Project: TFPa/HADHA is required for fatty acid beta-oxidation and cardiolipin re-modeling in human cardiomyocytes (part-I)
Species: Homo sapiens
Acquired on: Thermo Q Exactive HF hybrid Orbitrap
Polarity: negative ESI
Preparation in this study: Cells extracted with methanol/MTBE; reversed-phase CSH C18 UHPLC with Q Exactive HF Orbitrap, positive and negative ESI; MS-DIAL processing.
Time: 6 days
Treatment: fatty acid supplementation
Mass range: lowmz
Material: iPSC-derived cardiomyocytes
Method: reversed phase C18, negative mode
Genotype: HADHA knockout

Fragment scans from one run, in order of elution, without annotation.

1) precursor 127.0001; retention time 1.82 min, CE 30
Tall [over 25%]:
96.962 101.163 111.596 122.783

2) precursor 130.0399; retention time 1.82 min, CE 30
Tall [over 25%]:
89.013 130.040
Medium [5 to 25%]:
107.048 118.001

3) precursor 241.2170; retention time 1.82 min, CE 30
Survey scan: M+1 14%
Tall [over 25%]:
241.217
Short [up to 5%]:
132.981

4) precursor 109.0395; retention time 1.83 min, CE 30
Tall [over 25%]:
109.040
Medium [5 to 25%]:
82.029 93.677

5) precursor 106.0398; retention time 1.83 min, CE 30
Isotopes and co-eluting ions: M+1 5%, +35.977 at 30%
Tall [over 25%]:
106.040
Short [up to 5%]:
97.914

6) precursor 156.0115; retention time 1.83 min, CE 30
Tall [over 25%]:
92.049 156.011
Short [up to 5%]:
79.980 129.045

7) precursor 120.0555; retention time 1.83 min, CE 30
Tall [over 25%]:
120.055
Short [up to 5%]:
83.213 99.394

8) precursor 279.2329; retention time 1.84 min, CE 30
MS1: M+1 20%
Tall [over 25%]:
279.233
Short [up to 5%]:
279.159 279.304

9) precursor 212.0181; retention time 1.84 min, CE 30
Tall [over 25%]:
92.049 141.000 146.097 148.112
Medium [5 to 25%]:
134.027 136.043 156.012

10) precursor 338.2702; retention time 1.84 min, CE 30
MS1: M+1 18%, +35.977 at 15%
Tall [over 25%]:
71.010 109.232 109.369 133.624 155.652 220.702 231.617

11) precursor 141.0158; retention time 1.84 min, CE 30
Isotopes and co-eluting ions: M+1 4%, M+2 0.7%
Tall [over 25%]:
141.019
Medium [5 to 25%]:
110.083

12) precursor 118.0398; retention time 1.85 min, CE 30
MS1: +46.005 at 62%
Tall [over 25%]:
91.029 100.925 118.040

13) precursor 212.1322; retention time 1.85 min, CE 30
Tall [over 25%]:
92.049 141.000 146.096 148.112
Medium [5 to 25%]:
136.042 156.011 212.136

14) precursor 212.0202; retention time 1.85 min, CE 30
Tall [over 25%]:
92.049 141.000 146.096 148.112
Medium [5 to 25%]:
134.027 136.043 156.011

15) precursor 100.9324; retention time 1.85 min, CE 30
Tall [over 25%]:
99.925 100.932

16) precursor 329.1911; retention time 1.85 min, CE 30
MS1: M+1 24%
Tall [over 25%]:
329.191
Medium [5 to 25%]:
141.016 314.168
Short [up to 5%]:
188.939 204.970 246.898 246.981 313.160

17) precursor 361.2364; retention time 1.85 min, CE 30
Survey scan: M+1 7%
Tall [over 25%]:
279.233
Medium [5 to 25%]:
361.236
Short [up to 5%]:
217.823

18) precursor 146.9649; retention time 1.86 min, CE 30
Tall [over 25%]:
78.252 127.288 128.122 141.396 142.715

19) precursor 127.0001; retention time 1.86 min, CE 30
Tall [over 25%]:
72.660 89.577 95.441 125.062

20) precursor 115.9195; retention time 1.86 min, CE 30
Tall [over 25%]:
89.013 115.920
Medium [5 to 25%]:
99.925

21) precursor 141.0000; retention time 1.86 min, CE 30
Tall [over 25%]:
81.126 96.807 122.415 134.986

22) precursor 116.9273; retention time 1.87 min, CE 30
Tall [over 25%]:
116.927
Medium [5 to 25%]:
99.925
Short [up to 5%]:
90.008

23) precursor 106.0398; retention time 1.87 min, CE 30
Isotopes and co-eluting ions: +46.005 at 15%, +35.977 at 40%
Tall [over 25%]:
106.040
Short [up to 5%]:
70.511

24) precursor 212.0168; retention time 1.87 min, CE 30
Tall [over 25%]:
92.049 141.001 146.096 148.112
Medium [5 to 25%]:
134.027 136.043 156.011 212.013

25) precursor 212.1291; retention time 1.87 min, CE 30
Tall [over 25%]:
92.049 141.000 146.097 148.112
Medium [5 to 25%]:
136.043 156.011

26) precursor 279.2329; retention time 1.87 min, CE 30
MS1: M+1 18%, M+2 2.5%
Tall [over 25%]:
279.233
Short [up to 5%]:
279.305

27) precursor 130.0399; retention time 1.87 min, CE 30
Tall [over 25%]:
130.040
Medium [5 to 25%]:
89.013 109.232

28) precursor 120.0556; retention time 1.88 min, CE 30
Tall [over 25%]:
120.056
Medium [5 to 25%]:
93.795
Short [up to 5%]:
82.270 96.799 105.960

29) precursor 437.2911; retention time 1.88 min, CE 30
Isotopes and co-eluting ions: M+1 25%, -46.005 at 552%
Tall [over 25%]:
89.292 186.604 218.276 218.299 270.612 308.369
Medium [5 to 25%]:
100.622 132.504 175.781

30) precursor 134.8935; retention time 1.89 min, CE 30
Tall [over 25%]:
134.894
Short [up to 5%]:
75.540 84.428 85.266 132.381

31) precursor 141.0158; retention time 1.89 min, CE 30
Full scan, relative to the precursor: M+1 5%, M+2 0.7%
Tall [over 25%]:
91.127 114.009 141.019
Medium [5 to 25%]:
85.019 109.043

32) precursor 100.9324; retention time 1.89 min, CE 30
Tall [over 25%]:
100.932
Short [up to 5%]:
83.931

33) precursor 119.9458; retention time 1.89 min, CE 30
Tall [over 25%]:
79.028 101.371

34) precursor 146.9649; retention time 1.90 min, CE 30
Tall [over 25%]:
83.096 113.304

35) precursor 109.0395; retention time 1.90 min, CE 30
Tall [over 25%]:
109.040
Medium [5 to 25%]:
75.553 82.029

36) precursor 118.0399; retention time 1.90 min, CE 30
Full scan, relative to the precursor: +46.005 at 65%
Tall [over 25%]:
91.029 100.925 118.040
Medium [5 to 25%]:
82.008

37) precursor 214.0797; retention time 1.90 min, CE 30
Tall [over 25%]:
92.049 142.996 146.097 148.112
Medium [5 to 25%]:
138.039 150.119 158.007
Short [up to 5%]:
136.022

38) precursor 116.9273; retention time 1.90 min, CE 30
Tall [over 25%]:
116.927
Medium [5 to 25%]:
99.925
Short [up to 5%]:
90.008

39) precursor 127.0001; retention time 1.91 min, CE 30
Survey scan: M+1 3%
Tall [over 25%]:
81.722 109.157

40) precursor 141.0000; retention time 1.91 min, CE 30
Tall [over 25%]:
114.008 135.967
